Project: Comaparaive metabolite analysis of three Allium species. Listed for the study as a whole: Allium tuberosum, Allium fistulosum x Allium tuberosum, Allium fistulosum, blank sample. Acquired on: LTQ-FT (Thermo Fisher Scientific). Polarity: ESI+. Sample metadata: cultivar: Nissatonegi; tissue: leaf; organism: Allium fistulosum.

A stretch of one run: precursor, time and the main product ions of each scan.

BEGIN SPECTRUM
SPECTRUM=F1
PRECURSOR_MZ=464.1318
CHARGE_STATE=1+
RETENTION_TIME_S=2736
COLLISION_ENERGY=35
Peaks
454.830  7 | 449.100  8 | 447.333  4 | 446.388  18 | 445.462  20 |
428.337  8 | 417.989  6 | 408.315  6 | 406.836  4 | 390.988  4 |
386.374  4 | 385.218  11 | 371.135  9 | 339.263  4 | 281.232  5 |
227.022  6 | 226.200  4 | 211.045  16 | 209.990  10 | 209.105  96 |
208.005  22 | 207.102  8 | 197.051  4 | 196.004  9 | 195.100  100 |
194.000  23 | 193.038  35 | 192.229  7
END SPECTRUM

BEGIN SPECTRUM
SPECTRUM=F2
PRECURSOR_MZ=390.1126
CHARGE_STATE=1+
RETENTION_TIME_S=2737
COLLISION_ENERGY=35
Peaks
375.229  5 | 372.258  54 | 371.376  15 | 368.744  14 | 364.854  4 |
361.702  8 | 354.160  3 | 349.136  6 | 348.268  9 | 342.968  3 |
331.390  10 | 325.987  3 | 322.092  12 | 307.887  100 | 297.903  34 |
283.306  7 | 231.897  4 | 215.177  3 | 191.143  3 | 165.949  6 |
165.092  16 | 154.157  4 | 153.028  6 | 152.074  5 | 150.102  5 |
138.117  7 | 137.180  10 | 119.086  3
END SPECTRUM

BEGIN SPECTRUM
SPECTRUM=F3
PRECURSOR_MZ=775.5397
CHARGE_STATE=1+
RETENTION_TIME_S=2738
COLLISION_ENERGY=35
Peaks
757.700  17 | 757.094  34 | 739.569  9 | 738.946  7 | 730.905  7 |
729.295  4 | 721.494  17 | 703.279  7 | 702.053  7 | 695.753  4 |
665.456  6 | 655.506  8 | 645.150  4 | 621.360  4 | 613.537  100 |
611.444  9 | 605.174  3 | 595.430  4 | 553.229  8 | 544.893  4 |
529.231  3 | 503.441  4 | 405.301  11 | 377.426  3 | 367.250  4 |
352.809  4 | 300.323  3 | 255.276  3
END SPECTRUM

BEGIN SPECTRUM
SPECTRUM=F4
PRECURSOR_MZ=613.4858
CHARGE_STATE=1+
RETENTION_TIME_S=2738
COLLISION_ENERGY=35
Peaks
595.445  100 | 577.551  4 | 559.505  5 | 557.439  11 | 555.534  4 |
543.258  4 | 539.543  24 | 531.391  5 | 529.529  5 | 521.459  39 |
517.536  5 | 515.451  4 | 505.411  4 | 503.396  16 | 489.345  12 |
475.280  5 | 448.300  9 | 423.305  4 | 411.369  5 | 397.448  4 |
355.224  5 | 341.295  4 | 337.257  11 | 335.349  11 | 333.269  5 |
313.235  4 | 241.224  5 | 213.244  4
END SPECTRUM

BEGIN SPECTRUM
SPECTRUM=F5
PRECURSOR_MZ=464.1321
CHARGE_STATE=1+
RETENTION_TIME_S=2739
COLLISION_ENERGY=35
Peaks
446.336  20 | 445.280  45 | 435.125  7 | 431.723  4 | 427.093  7 |
423.152  3 | 422.441  3 | 420.997  4 | 409.847  5 | 389.274  5 |
370.902  4 | 347.324  3 | 333.201  5 | 307.042  5 | 235.297  10 |
227.256  12 | 226.068  10 | 213.061  4 | 211.044  12 | 209.987  12 |
209.098  79 | 208.038  18 | 207.114  8 | 196.125  7 | 195.058  100 |
194.177  27 | 192.074  8 | 190.964  9
END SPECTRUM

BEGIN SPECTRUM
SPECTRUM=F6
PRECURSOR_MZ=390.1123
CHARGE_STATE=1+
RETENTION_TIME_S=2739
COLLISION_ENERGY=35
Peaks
381.370  14 | 380.703  4 | 374.995  21 | 371.716  46 | 360.277  3 |
359.002  6 | 354.969  5 | 349.045  7 | 347.276  3 | 343.897  4 |
322.016  27 | 319.208  4 | 317.326  12 | 307.988  76 | 298.014  100 |
296.737  9 | 282.302  5 | 281.149  4 | 274.702  7 | 269.008  5 |
264.904  12 | 243.203  5 | 242.096  4 | 223.086  9 | 221.003  4 |
150.116  5 | 149.069  6 | 136.981  7
END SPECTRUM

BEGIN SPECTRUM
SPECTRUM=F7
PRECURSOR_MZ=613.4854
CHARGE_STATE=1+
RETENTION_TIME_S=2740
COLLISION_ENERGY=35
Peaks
595.452  100 | 577.489  5 | 567.504  4 | 559.544  5 | 557.503  8 |
555.405  5 | 543.321  8 | 539.371  25 | 531.364  6 | 529.479  8 |
525.489  4 | 521.377  39 | 517.514  6 | 503.454  22 | 491.323  4 |
489.477  7 | 475.521  6 | 461.227  4 | 448.286  10 | 429.403  5 |
397.402  4 | 395.347  4 | 355.343  4 | 337.337  11 | 335.327  8 |
333.300  7 | 281.219  4 | 259.262  5
END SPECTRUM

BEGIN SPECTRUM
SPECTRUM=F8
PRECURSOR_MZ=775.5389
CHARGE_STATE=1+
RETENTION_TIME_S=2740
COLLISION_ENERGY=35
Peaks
758.692  7 | 757.328  70 | 753.398  5 | 744.416  4 | 739.366  32 |
728.598  3 | 721.363  17 | 715.263  6 | 709.749  4 | 703.359  7 |
701.909  21 | 697.259  8 | 679.529  5 | 655.488  5 | 645.298  13 |
631.282  5 | 623.545  4 | 616.879  4 | 613.494  100 | 612.759  20 |
611.226  5 | 577.233  10 | 521.445  5 | 497.549  7 | 487.044  5 |
405.143  9 | 363.332  5 | 335.200  8
END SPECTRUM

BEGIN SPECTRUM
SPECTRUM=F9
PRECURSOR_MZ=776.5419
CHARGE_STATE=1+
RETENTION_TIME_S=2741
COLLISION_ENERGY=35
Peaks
758.975  11 | 758.289  100 | 757.567  9 | 740.939  7 | 740.258  64 |
722.571  18 | 704.667  10 | 702.886  11 | 701.941  46 | 654.885  7 |
645.564  11 | 635.173  13 | 617.385  18 | 614.545  79 | 613.584  30 |
612.727  10 | 596.727  7 | 519.114  8 | 502.860  41 | 488.538  7 |
444.819  17 | 429.052  29 | 370.977  39 | 355.109  8 | 341.102  14 |
297.282  9 | 281.122  43 | 251.241  13
END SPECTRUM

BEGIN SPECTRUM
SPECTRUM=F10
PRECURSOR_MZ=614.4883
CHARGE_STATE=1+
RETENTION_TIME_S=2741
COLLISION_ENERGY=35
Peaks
596.568  56 | 595.428  100 | 578.524  7 | 577.503  12 | 558.395  6 |
557.314  11 | 543.348  9 | 540.454  15 | 539.455  32 | 531.414  6 |
530.385  6 | 529.426  9 | 522.496  24 | 521.469  51 | 517.357  5 |
504.423  18 | 503.376  22 | 489.401  10 | 475.365  5 | 449.358  5 |
429.409  5 | 369.449  6 | 351.244  6 | 337.336  12 | 335.373  14 |
333.238  5 | 281.295  5 | 241.223  7
END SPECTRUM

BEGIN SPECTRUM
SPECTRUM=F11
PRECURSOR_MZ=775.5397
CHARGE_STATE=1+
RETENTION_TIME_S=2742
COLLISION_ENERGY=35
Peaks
757.421  37 | 756.585  7 | 752.401  2 | 739.366  37 | 721.422  15 |
709.352  2 | 703.418  4 | 701.908  5 | 700.952  7 | 697.123  10 |
683.220  4 | 679.620  9 | 667.435  2 | 661.841  3 | 655.387  3 |
649.471  3 | 635.584  3 | 614.049  4 | 613.440  100 | 559.057  3 |
515.592  3 | 504.377  4 | 497.401  2 | 479.285  5 | 461.162  3 |
419.235  5 | 361.310  3 | 335.281  9
END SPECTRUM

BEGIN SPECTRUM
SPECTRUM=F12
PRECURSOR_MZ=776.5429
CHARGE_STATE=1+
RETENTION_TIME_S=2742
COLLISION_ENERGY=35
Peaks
758.279  87 | 757.259  12 | 753.377  14 | 740.547  100 | 739.669  22 |
722.445  15 | 702.005  23 | 698.640  7 | 697.880  12 | 691.535  6 |
645.682  12 | 635.396  20 | 617.337  10 | 614.528  71 | 613.627  38 |
612.600  12 | 587.047  6 | 518.696  11 | 502.832  68 | 488.570  11 |
445.008  25 | 429.109  29 | 371.016  29 | 355.014  21 | 341.017  35 |
325.139  7 | 297.201  14 | 281.115  74
END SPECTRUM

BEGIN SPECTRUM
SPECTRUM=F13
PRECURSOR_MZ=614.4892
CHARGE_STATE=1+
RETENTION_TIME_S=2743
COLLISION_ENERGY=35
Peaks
596.532  63 | 595.437  100 | 577.535  7 | 571.469  5 | 567.572  5 |
558.565  6 | 557.565  8 | 543.449  7 | 540.400  14 | 539.422  40 |
529.392  7 | 522.436  26 | 521.433  53 | 517.294  8 | 515.498  6 |
504.418  12 | 503.395  22 | 489.382  9 | 451.398  6 | 449.288  5 |
447.208  7 | 373.234  6 | 351.262  5 | 341.339  6 | 337.311  8 |
335.336  9 | 333.294  9 | 241.230  5
END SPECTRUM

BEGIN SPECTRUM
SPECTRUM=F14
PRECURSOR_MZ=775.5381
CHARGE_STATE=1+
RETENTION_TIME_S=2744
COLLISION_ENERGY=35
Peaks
757.379  49 | 745.547  2 | 742.788  3 | 739.360  23 | 722.979  3 |
721.292  20 | 715.424  3 | 703.455  7 | 702.156  5 | 697.514  6 |
679.462  6 | 655.466  5 | 645.452  3 | 631.653  2 | 613.417  100 |
599.458  3 | 557.222  4 | 539.193  3 | 521.459  2 | 490.599  3 |
485.734  2 | 479.265  5 | 461.425  4 | 419.256  5 | 404.984  8 |
357.380  3 | 341.173  3 | 335.080  3
END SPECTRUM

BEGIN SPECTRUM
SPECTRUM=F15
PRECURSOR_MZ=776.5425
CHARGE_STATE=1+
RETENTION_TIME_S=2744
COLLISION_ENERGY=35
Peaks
758.424  71 | 757.522  24 | 740.576  67 | 739.657  31 | 722.475  16 |
721.366  9 | 704.414  12 | 702.030  12 | 645.181  10 | 638.447  7 |
635.268  11 | 614.428  100 | 613.475  75 | 594.746  6 | 518.898  27 |
517.331  7 | 503.017  46 | 495.918  9 | 488.651  7 | 462.524  9 |
444.957  9 | 428.998  30 | 370.883  15 | 355.115  15 | 340.860  9 |
296.894  12 | 281.044  45 | 267.099  10
END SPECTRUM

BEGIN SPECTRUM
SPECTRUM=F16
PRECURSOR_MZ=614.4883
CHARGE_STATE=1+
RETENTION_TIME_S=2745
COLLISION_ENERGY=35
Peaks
596.456  36 | 595.412  100 | 577.504  7 | 559.622  6 | 558.448  4 |
557.405  7 | 543.344  6 | 540.520  9 | 539.481  30 | 529.501  8 |
522.426  19 | 521.449  42 | 517.436  6 | 515.323  6 | 504.499  9 |
503.409  19 | 489.548  11 | 475.337  7 | 471.448  5 | 457.335  4 |
397.391  5 | 383.332  5 | 369.347  7 | 337.387  8 | 335.251  11 |
333.313  6 | 259.301  4 | 241.164  5
END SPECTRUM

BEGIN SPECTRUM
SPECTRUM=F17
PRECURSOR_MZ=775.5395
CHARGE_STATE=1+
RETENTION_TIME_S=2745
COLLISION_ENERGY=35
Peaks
757.526  45 | 756.897  7 | 739.498  40 | 721.440  17 | 703.359  11 |
701.741  8 | 697.343  8 | 679.368  2 | 655.262  4 | 637.405  3 |
625.749  5 | 619.501  3 | 613.530  100 | 612.925  4 | 611.132  3 |
595.711  3 | 581.481  2 | 577.886  2 | 559.835  2 | 553.171  2 |
515.040  3 | 497.329  3 | 488.480  3 | 479.390  4 | 443.231  3 |
405.210  6 | 351.402  3 | 335.373  9
END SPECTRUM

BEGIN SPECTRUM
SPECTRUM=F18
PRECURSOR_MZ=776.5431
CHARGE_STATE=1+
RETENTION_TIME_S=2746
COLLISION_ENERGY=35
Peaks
758.186  88 | 740.539  71 | 739.484  15 | 722.516  16 | 704.496  8 |
698.342  7 | 637.589  6 | 635.297  9 | 617.425  8 | 614.529  100 |
613.467  66 | 612.452  6 | 611.346  5 | 558.825  5 | 554.756  5 |
519.215  11 | 503.120  27 | 502.448  11 | 480.126  6 | 463.495  5 |
445.089  19 | 428.973  24 | 370.942  21 | 355.163  21 | 341.161  28 |
297.111  12 | 281.181  37 | 267.030  7
END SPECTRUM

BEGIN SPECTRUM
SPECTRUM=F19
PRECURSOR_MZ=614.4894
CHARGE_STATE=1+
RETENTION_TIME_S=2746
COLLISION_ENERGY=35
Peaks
596.453  58 | 595.456  100 | 578.471  6 | 577.363  8 | 571.401  6 |
558.387  7 | 557.456  12 | 543.446  7 | 540.441  14 | 539.397  32 |
529.353  8 | 522.536  33 | 521.408  55 | 517.321  8 | 515.398  6 |
504.423  11 | 503.519  22 | 489.304  11 | 475.330  7 | 461.332  8 |
415.402  6 | 383.298  6 | 369.268  6 | 337.309  13 | 335.250  8 |
259.307  7 | 255.237  6 | 241.202  6
END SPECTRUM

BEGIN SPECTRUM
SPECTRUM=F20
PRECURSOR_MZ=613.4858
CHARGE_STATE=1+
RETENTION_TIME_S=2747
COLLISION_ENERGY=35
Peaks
595.467  100 | 577.506  7 | 571.546  4 | 557.621  11 | 543.365  7 |
539.464  29 | 529.483  8 | 525.225  4 | 521.505  50 | 517.367  9 |
515.392  7 | 503.384  21 | 493.496  4 | 491.453  4 | 489.375  13 |
475.440  8 | 451.461  4 | 448.264  6 | 401.391  5 | 371.379  4 |
341.235  5 | 337.318  12 | 335.252  14 | 333.275  9 | 323.209  5 |
315.314  5 | 269.295  4 | 261.278  5
END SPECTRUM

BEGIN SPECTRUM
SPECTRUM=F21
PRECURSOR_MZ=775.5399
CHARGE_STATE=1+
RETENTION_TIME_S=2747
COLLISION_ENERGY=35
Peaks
757.286  56 | 739.419  32 | 721.446  23 | 705.305  3 | 703.530  14 |
701.936  4 | 697.431  14 | 685.304  5 | 679.549  5 | 655.476  9 |
645.226  6 | 623.480  4 | 613.445  100 | 611.398  8 | 595.330  3 |
593.597  3 | 571.525  2 | 563.639  3 | 549.264  2 | 497.345  5 |
479.213  6 | 461.406  6 | 405.130  5 | 389.047  3 | 353.325  2 |
335.404  6 | 327.135  2 | 223.120  4
END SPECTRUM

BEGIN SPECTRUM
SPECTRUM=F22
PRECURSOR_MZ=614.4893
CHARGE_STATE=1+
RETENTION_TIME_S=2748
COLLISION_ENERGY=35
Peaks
596.496  54 | 595.424  100 | 577.624  5 | 559.373  5 | 558.512  5 |
557.552  7 | 543.476  8 | 540.460  11 | 539.491  27 | 531.431  5 |
529.458  6 | 522.421  27 | 521.388  53 | 517.556  6 | 511.432  5 |
504.446  10 | 503.358  21 | 490.367  5 | 489.445  10 | 477.306  5 |
415.343  5 | 383.408  5 | 355.371  5 | 337.385  12 | 335.340  9 |
317.186  5 | 259.242  5 | 241.248  6
END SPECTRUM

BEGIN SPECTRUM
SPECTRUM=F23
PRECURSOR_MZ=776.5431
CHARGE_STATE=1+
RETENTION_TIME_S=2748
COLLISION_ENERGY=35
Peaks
758.432  54 | 757.370  24 | 740.585  49 | 739.558  15 | 722.559  14 |
721.677  9 | 704.563  10 | 702.022  18 | 645.521  15 | 637.432  6 |
635.445  7 | 626.603  8 | 617.460  19 | 614.582  100 | 613.547  84 |
612.551  7 | 611.443  6 | 502.881  37 | 444.945  11 | 428.979  18 |
406.311  7 | 370.992  13 | 355.235  11 | 351.666  6 | 341.126  6 |
281.121  43 | 267.196  11 | 251.027  8
END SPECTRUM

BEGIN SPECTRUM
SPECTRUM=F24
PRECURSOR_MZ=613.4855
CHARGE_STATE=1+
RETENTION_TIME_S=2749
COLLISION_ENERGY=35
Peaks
595.499  100 | 577.370  7 | 557.386  10 | 543.383  8 | 539.499  25 |
531.491  5 | 529.457  10 | 521.427  46 | 515.251  5 | 503.449  23 |
491.536  7 | 489.464  13 | 475.400  8 | 471.481  5 | 447.449  5 |
383.303  5 | 369.358  6 | 355.379  5 | 351.246  5 | 341.405  5 |
337.318  11 | 335.296  11 | 333.320  7 | 323.263  4 | 317.360  6 |
297.279  5 | 259.291  5 | 227.256  4
END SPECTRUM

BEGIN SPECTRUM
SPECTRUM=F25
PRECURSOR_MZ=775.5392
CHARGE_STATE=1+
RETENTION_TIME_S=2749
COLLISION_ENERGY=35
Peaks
757.391  42 | 756.788  4 | 739.445  23 | 721.453  19 | 703.554  6 |
701.782  3 | 697.372  7 | 691.491  2 | 688.067  3 | 679.566  12 |
655.685  3 | 637.543  4 | 629.317  2 | 614.966  2 | 613.414  100 |
611.440  6 | 595.694  2 | 571.483  3 | 529.644  2 | 497.362  2 |
479.270  4 | 461.339  5 | 405.198  5 | 395.349  2 | 387.350  3 |
369.243  2 | 335.330  2 | 319.222  2
END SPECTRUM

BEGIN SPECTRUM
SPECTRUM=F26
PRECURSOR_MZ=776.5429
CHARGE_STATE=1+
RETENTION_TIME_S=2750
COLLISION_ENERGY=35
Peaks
758.468  47 | 757.425  17 | 753.954  5 | 741.143  7 | 740.476  65 |
739.678  19 | 730.987  6 | 722.494  14 | 718.012  6 | 704.667  8 |
702.107  11 | 698.228  7 | 635.362  5 | 614.559  100 | 613.487  69 |
585.572  6 | 519.013  6 | 503.213  18 | 502.562  16 | 444.871  19 |
428.943  25 | 415.057  7 | 370.875  28 | 369.098  5 | 355.142  19 |
340.975  15 | 280.972  23 | 265.130  7
END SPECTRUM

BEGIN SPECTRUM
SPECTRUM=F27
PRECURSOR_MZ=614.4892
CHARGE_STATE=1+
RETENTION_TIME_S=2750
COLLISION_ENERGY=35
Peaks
596.490  57 | 595.480  100 | 578.500  6 | 577.452  6 | 558.489  5 |
557.470  7 | 544.526  7 | 543.345  8 | 540.474  16 | 539.460  31 |
529.239  8 | 522.475  23 | 521.482  46 | 518.390  5 | 517.356  6 |
504.537  14 | 503.446  26 | 490.337  5 | 489.405  13 | 355.287  7 |
350.887  6 | 337.381  8 | 336.350  6 | 335.359  11 | 309.031  5 |
255.307  5 | 241.237  6 | 213.182  7
END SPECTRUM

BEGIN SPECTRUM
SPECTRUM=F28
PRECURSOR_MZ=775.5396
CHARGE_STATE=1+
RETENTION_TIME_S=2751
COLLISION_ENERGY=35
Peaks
757.444  49 | 739.357  21 | 721.441  20 | 709.594  2 | 703.507  7 |
701.827  4 | 697.385  10 | 688.023  1 | 679.466  4 | 667.453  2 |
661.690  2 | 637.345  3 | 631.473  2 | 629.305  2 | 625.403  2 |
613.567  100 | 611.587  4 | 595.461  3 | 571.363  2 | 499.568  3 |
497.286  2 | 479.222  2 | 461.249  5 | 443.319  2 | 425.360  3 |
405.205  7 | 387.412  2 | 335.264  6
END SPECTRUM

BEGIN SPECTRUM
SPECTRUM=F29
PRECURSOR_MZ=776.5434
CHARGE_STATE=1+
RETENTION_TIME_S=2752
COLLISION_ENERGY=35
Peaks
758.476  53 | 757.544  22 | 753.981  5 | 740.483  84 | 739.409  11 |
722.463  16 | 721.615  15 | 704.478  9 | 703.600  7 | 645.341  7 |
626.452  8 | 617.540  8 | 614.488  100 | 613.334  99 | 611.527  8 |
595.056  6 | 518.843  14 | 502.867  36 | 500.712  7 | 444.834  11 |
429.059  19 | 370.949  14 | 354.800  6 | 341.213  15 | 324.889  8 |
281.108  40 | 267.177  10 | 249.139  6
END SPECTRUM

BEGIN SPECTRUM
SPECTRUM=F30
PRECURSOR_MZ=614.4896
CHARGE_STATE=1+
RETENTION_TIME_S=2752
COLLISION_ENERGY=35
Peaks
596.423  40 | 595.409  100 | 577.475  10 | 557.480  9 | 543.400  8 |
540.516  11 | 539.446  29 | 531.429  6 | 529.449  9 | 522.487  21 |
521.403  45 | 517.382  6 | 515.418  5 | 504.422  7 | 503.374  21 |
501.397  5 | 489.389  11 | 475.304  7 | 461.297  4 | 449.261  5 |
383.352  4 | 355.303  5 | 351.295  5 | 337.306  9 | 335.270  10 |
333.315  6 | 315.297  4 | 241.281  6
END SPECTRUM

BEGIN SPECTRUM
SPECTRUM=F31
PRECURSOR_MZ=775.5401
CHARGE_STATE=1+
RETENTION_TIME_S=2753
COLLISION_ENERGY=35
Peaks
757.421  51 | 756.709  7 | 739.478  25 | 721.517  19 | 703.424  5 |
697.411  7 | 679.546  3 | 667.438  2 | 655.402  3 | 647.455  2 |
639.621  2 | 637.650  3 | 633.339  2 | 625.361  2 | 613.493  100 |
611.506  8 | 545.533  2 | 521.297  2 | 497.170  4 | 479.340  4 |
461.404  3 | 459.499  2 | 405.188  5 | 387.225  2 | 385.318  2 |
369.440  2 | 339.364  2 | 335.330  6
END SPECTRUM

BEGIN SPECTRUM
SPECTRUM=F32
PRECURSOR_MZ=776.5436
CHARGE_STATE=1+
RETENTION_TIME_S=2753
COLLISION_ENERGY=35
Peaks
760.222  4 | 758.417  35 | 757.371  31 | 740.174  54 | 722.714  6 |
721.841  10 | 721.178  8 | 704.456  8 | 702.138  13 | 698.533  4 |
680.510  4 | 646.738  5 | 645.559  5 | 637.467  8 | 617.408  7 |
614.567  77 | 613.531  100 | 612.809  11 | 596.236  10 | 518.795  9 |
502.858  15 | 444.886  8 | 429.157  18 | 355.048  9 | 341.113  8 |
297.017  5 | 281.186  20 | 265.210  5
END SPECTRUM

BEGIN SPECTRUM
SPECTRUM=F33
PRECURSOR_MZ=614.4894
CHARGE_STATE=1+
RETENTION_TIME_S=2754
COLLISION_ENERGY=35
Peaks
596.509  43 | 595.435  100 | 578.566  6 | 577.514  10 | 557.492  7 |
543.468  11 | 540.479  12 | 539.439  31 | 531.419  6 | 530.391  5 |
529.330  10 | 522.491  19 | 521.406  49 | 517.359  8 | 504.441  7 |
503.387  24 | 501.348  5 | 491.402  5 | 489.456  11 | 475.403  7 |
351.184  6 | 341.315  5 | 337.323  12 | 335.308  10 | 315.285  5 |
299.130  5 | 259.279  7 | 227.225  5
END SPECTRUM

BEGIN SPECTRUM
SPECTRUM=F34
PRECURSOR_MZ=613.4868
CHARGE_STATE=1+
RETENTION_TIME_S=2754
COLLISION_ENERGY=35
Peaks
595.525  100 | 585.432  4 | 577.493  7 | 571.495  4 | 559.459  6 |
557.509  9 | 543.485  10 | 539.486  26 | 529.425  6 | 521.448  37 |
517.515  5 | 515.459  6 | 503.446  21 | 491.286  4 | 489.394  11 |
485.331  4 | 475.490  8 | 461.366  4 | 447.415  4 | 421.359  5 |
397.430  4 | 383.329  4 | 355.322  4 | 337.399  10 | 335.317  9 |
333.289  5 | 327.369  4 | 241.200  4
END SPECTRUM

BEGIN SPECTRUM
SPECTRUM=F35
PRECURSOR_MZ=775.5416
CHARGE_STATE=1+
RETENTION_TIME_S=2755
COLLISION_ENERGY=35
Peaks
757.356  40 | 739.434  24 | 721.441  21 | 703.513  7 | 697.407  5 |
679.474  4 | 655.541  3 | 645.381  2 | 637.467  2 | 631.456  1 |
629.297  2 | 625.638  2 | 613.450  100 | 611.438  5 | 595.458  5 |
531.511  2 | 497.574  3 | 479.382  2 | 461.309  2 | 443.241  2 |
425.291  1 | 417.335  2 | 405.168  4 | 387.216  2 | 369.239  1 |
335.201  3 | 307.219  1 | 293.207  1
END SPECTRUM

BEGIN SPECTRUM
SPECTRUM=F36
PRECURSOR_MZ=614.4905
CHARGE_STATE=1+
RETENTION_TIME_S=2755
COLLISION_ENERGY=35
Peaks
596.528  52 | 595.485  100 | 577.512  7 | 557.565  12 | 544.447  6 |
543.483  11 | 540.570  12 | 539.526  29 | 538.893  6 | 529.399  9 |
522.425  23 | 521.439  58 | 517.378  7 | 504.457  10 | 503.407  22 |
501.486  5 | 490.360  6 | 489.236  16 | 485.292  6 | 475.328  6 |
383.435  6 | 355.392  7 | 341.402  6 | 337.208  9 | 336.345  5 |
335.286  9 | 327.159  6 | 213.198  6
END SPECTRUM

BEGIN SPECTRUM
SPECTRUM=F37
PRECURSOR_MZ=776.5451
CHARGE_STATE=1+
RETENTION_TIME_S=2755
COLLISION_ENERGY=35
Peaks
758.523  22 | 757.577  17 | 740.583  20 | 739.423  12 | 722.540  11 |
721.369  11 | 701.933  4 | 685.661  2 | 680.555  2 | 661.622  4 |
645.856  3 | 617.486  4 | 614.479  55 | 613.423  100 | 548.333  3 |
502.929  10 | 490.517  3 | 444.912  6 | 429.131  5 | 405.396  3 |
371.172  6 | 355.079  4 | 346.210  2 | 340.985  3 | 298.907  3 |
296.902  2 | 281.076  11 | 267.080  3
END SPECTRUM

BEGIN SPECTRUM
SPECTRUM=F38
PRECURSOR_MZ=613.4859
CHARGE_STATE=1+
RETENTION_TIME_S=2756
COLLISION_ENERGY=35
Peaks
595.480  100 | 577.495  12 | 559.577  7 | 557.363  10 | 543.525  8 |
539.498  28 | 531.403  7 | 529.340  7 | 525.452  6 | 521.488  52 |
517.388  8 | 515.443  5 | 503.454  21 | 489.478  12 | 487.328  5 |
475.363  6 | 461.463  6 | 447.298  4 | 397.287  5 | 369.274  5 |
355.269  5 | 351.368  5 | 337.327  13 | 335.302  11 | 333.398  8 |
317.279  5 | 259.261  5 | 241.249  4
END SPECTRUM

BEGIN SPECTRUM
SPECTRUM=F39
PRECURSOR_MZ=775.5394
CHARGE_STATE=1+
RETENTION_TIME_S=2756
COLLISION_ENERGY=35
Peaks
757.563  39 | 756.957  14 | 739.446  26 | 721.411  19 | 703.325  7 |
697.336  8 | 691.568  2 | 685.528  2 | 679.527  5 | 667.332  2 |
655.381  2 | 647.751  1 | 637.567  3 | 625.482  2 | 623.467  1 |
613.521  100 | 611.963  2 | 611.079  3 | 595.515  2 | 571.330  1 |
539.573  1 | 497.455  1 | 487.405  2 | 479.287  5 | 461.387  2 |
405.195  3 | 369.216  2 | 335.302  2
END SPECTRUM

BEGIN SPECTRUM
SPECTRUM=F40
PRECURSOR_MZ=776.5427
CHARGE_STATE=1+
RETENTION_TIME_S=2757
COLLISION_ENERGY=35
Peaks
758.475  28 | 757.498  22 | 754.260  4 | 745.077  5 | 740.746  27 |
739.685  24 | 722.595  11 | 721.571  12 | 704.413  5 | 702.086  18 |
693.567  6 | 690.008  5 | 679.958  4 | 637.443  11 | 617.324  6 |
614.466  83 | 613.380  100 | 611.420  8 | 503.454  3 | 502.829  10 |
488.800  6 | 475.865  4 | 445.296  4 | 428.838  9 | 375.091  4 |
371.260  12 | 281.177  11 | 267.169  4
END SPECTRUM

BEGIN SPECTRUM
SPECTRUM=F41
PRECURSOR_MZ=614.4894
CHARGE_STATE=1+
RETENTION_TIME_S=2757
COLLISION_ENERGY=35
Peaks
596.495  50 | 595.413  100 | 578.489  5 | 577.411  7 | 557.533  8 |
543.442  8 | 540.436  16 | 539.438  30 | 531.309  6 | 529.353  8 |
522.518  23 | 521.454  46 | 517.322  5 | 515.390  6 | 504.400  8 |
503.393  19 | 489.489  11 | 447.309  5 | 373.238  5 | 355.150  5 |
351.412  5 | 337.304  12 | 335.249  9 | 333.311  6 | 323.256  6 |
299.340  5 | 261.224  5 | 199.195  5
END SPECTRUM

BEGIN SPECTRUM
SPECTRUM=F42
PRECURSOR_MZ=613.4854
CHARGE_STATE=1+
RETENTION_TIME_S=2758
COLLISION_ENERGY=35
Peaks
595.432  100 | 577.594  9 | 559.499  5 | 557.569  9 | 543.391  8 |
539.570  27 | 531.528  6 | 529.376  8 | 521.444  47 | 517.612  7 |
515.491  6 | 503.472  23 | 501.377  4 | 491.278  5 | 489.488  11 |
485.432  6 | 479.347  4 | 475.334  7 | 451.399  5 | 411.326  5 |
397.346  4 | 355.354  5 | 337.332  12 | 335.344  11 | 333.207  8 |
317.345  5 | 261.192  5 | 259.249  7
END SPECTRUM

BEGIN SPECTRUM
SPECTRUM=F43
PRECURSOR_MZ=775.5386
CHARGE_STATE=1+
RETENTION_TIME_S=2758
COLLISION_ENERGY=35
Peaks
757.481  37 | 756.807  6 | 739.439  30 | 721.422  16 | 703.434  6 |
702.039  2 | 697.462  8 | 679.581  3 | 665.428  2 | 655.350  4 |
647.499  2 | 637.202  3 | 625.430  3 | 613.459  100 | 611.488  9 |
595.390  5 | 557.204  2 | 543.457  2 | 503.343  2 | 479.402  6 |
473.471  2 | 461.276  4 | 443.255  2 | 441.365  3 | 419.405  2 |
405.167  3 | 369.352  2 | 335.212  2
END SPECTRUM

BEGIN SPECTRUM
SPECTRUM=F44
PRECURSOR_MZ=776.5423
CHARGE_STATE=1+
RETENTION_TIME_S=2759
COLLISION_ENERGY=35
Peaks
758.429  31 | 757.482  27 | 740.413  27 | 739.474  22 | 722.596  14 |
721.606  11 | 710.469  3 | 704.475  5 | 701.839  5 | 683.464  5 |
655.581  4 | 646.562  3 | 628.711  3 | 626.582  3 | 625.429  6 |
616.499  3 | 614.487  65 | 613.487  100 | 612.759  12 | 611.346  8 |
596.552  4 | 577.784  3 | 502.874  7 | 445.000  6 | 429.018  10 |
370.955  4 | 341.232  6 | 281.114  4
END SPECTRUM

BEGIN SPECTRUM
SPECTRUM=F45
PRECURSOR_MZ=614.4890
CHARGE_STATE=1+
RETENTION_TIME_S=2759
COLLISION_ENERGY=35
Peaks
596.564  46 | 595.447  100 | 577.552  8 | 559.545  5 | 557.519  8 |
543.266  8 | 540.436  13 | 539.456  29 | 530.507  5 | 529.421  7 |
522.527  18 | 521.435  48 | 517.438  5 | 515.316  6 | 504.415  8 |
503.391  22 | 501.288  6 | 490.375  5 | 489.428  10 | 475.222  8 |
461.385  4 | 355.207  5 | 335.345  12 | 333.391  5 | 317.338  6 |
281.252  4 | 259.284  6 | 255.234  5
END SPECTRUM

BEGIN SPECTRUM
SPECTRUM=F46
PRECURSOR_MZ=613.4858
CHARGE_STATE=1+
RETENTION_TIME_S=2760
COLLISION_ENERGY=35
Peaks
595.528  100 | 594.894  7 | 577.500  10 | 567.443  5 | 559.607  5 |
557.530  15 | 555.364  5 | 543.390  15 | 539.482  34 | 531.394  7 |
529.437  9 | 521.548  49 | 517.429  8 | 515.344  9 | 505.281  5 |
503.453  25 | 489.542  11 | 407.423  5 | 391.452  5 | 355.322  6 |
337.343  10 | 335.197  13 | 333.323  5 | 323.352  5 | 317.327  5 |
261.253  6 | 241.253  9 | 227.245  7
END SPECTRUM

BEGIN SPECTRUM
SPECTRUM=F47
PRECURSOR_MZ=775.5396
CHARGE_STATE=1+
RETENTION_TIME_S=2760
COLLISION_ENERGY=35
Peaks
757.480  31 | 756.764  6 | 739.518  23 | 721.458  23 | 703.479  7 |
701.895  2 | 697.442  7 | 679.347  7 | 655.420  2 | 647.483  3 |
625.610  2 | 613.551  100 | 611.249  6 | 601.635  2 | 595.539  6 |
503.359  2 | 497.421  3 | 479.347  3 | 475.574  1 | 461.305  5 |
443.350  4 | 405.275  3 | 387.219  1 | 377.270  1 | 369.361  2 |
351.363  1 | 335.268  4 | 333.349  2
END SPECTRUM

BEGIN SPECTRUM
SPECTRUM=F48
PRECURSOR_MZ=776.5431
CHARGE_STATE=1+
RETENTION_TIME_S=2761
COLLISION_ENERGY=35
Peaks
758.414  30 | 757.391  21 | 740.559  32 | 739.512  17 | 722.549  11 |
721.528  11 | 704.587  3 | 703.698  4 | 701.730  9 | 680.028  5 |
646.218  3 | 645.314  4 | 635.247  3 | 629.639  5 | 625.584  4 |
614.479  56 | 613.472  100 | 612.587  4 | 611.588  4 | 519.018  4 |
503.136  7 | 502.216  4 | 479.131  3 | 429.212  3 | 354.969  6 |
297.111  3 | 281.148  11 | 249.012  3
END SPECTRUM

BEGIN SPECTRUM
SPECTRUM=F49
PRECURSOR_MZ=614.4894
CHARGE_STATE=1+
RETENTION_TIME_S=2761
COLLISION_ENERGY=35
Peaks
596.408  64 | 595.430  100 | 577.445  6 | 559.573  6 | 558.480  5 |
557.474  14 | 543.405  7 | 540.451  15 | 539.491  27 | 529.439  6 |
522.508  29 | 521.454  62 | 517.445  7 | 515.566  6 | 504.478  10 |
503.412  25 | 491.480  6 | 490.402  6 | 489.415  9 | 475.227  9 |
463.478  5 | 373.367  6 | 369.410  5 | 337.327  12 | 335.327  11 |
333.282  8 | 313.278  5 | 295.176  5
END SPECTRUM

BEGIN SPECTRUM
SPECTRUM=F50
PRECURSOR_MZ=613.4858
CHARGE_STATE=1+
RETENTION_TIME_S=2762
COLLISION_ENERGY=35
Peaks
595.449  100 | 577.518  8 | 557.442  10 | 555.509  4 | 543.419  6 |
539.399  28 | 531.483  5 | 529.399  8 | 521.402  40 | 517.468  9 |
515.450  4 | 503.424  21 | 491.374  5 | 489.496  9 | 475.342  4 |
461.307  5 | 451.335  4 | 397.435  4 | 383.232  7 | 369.310  5 |
355.410  6 | 351.364  4 | 337.370  11 | 335.333  8 | 315.353  4 |
313.384  5 | 259.172  4 | 241.251  4
END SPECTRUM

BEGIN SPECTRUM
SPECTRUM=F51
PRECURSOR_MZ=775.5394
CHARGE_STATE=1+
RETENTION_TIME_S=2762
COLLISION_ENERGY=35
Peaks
757.464  33 | 756.862  5 | 739.381  22 | 721.465  13 | 703.452  5 |
701.786  2 | 697.240  6 | 679.691  3 | 655.310  3 | 637.329  3 |
629.517  2 | 625.413  2 | 613.499  100 | 611.534  6 | 607.210  2 |
595.520  3 | 557.609  3 | 539.718  2 | 503.496  2 | 497.285  4 |
479.329  3 | 461.259  2 | 405.252  4 | 377.245  2 | 369.417  2 |
351.079  3 | 335.390  4 | 317.366  2
END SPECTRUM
